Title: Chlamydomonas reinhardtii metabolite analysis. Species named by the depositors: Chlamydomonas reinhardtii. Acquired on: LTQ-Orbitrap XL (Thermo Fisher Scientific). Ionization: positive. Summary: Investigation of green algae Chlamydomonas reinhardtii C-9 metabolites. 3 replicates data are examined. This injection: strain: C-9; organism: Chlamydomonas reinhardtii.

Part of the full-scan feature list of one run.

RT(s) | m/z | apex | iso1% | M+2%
339 | 590.3300 | 1.8e5 | 30 | -
339 | 426.6726 | 1.4e5 | 52 | -
339 | 1096.5631 | 1.2e5 | 115 | -
339 | 232.1696 | 9.0e4 | - | -
339 | 294.2638 | 8.7e4 | - | -
339 | 266.2325 | 8.6e4 | - | -
339 | 173.1284 | 6.3e4 | - | -
339 | 282.2215 | 6.2e4 | - | -
339 | 236.1777 | 5.9e4 | - | -
339 | 392.2874 | 4.7e4 | - | -
339 | 810.8776 | 4.0e4 | 54 | -
339 | 852.3389 | 3.9e4 | - | -
339 | 1181.5770 | 3.8e4 | - | -
339 | 829.3879 | 3.7e4 | - | -
342 | 570.3249 | 1.5e5 | 72 | -
342 | 790.2578 | 8.6e4 | 34 | -
342 | 151.0352 | 7.2e4 | - | -
342 | 381.6253 | 5.1e4 | - | -
342 | 608.2948 | 4.8e4 | - | -
342 | 844.4575 | 4.0e4 | 28 | -
342 | 433.6806 | 3.9e4 | - | -
342 | 1123.6156 | 3.6e4 | 59 | -
345 | 607.2649 | 1.1e5 | 18 | 24
345 | 547.9351 | 1.1e5 | 116 | -
345 | 162.0760 | 9.3e4 | - | -
345 | 1127.6902 | 9.2e4 | 29 | -
345 | 411.4538 | 8.5e4 | 26 | -
345 | 562.3360 | 8.4e4 | 101 | -
345 | 245.2030 | 7.2e4 | - | -
345 | 329.3161 | 4.1e4 | - | -
345 | 1111.6688 | 3.2e4 | - | -
345 | 734.2491 | 3.0e4 | - | -
348 | 1253.5311 | 1.0e5 | 65 | -
348 | 288.2896 | 9.3e4 | - | -
348 | 176.0376 | 7.2e4 | - | -
348 | 831.3354 | 6.2e4 | - | -
348 | 200.1452 | 5.3e4 | - | -
348 | 304.2845 | 4.9e4 | - | -
348 | 176.0918 | 4.8e4 | - | -
348 | 675.2303 | 4.2e4 | - | -
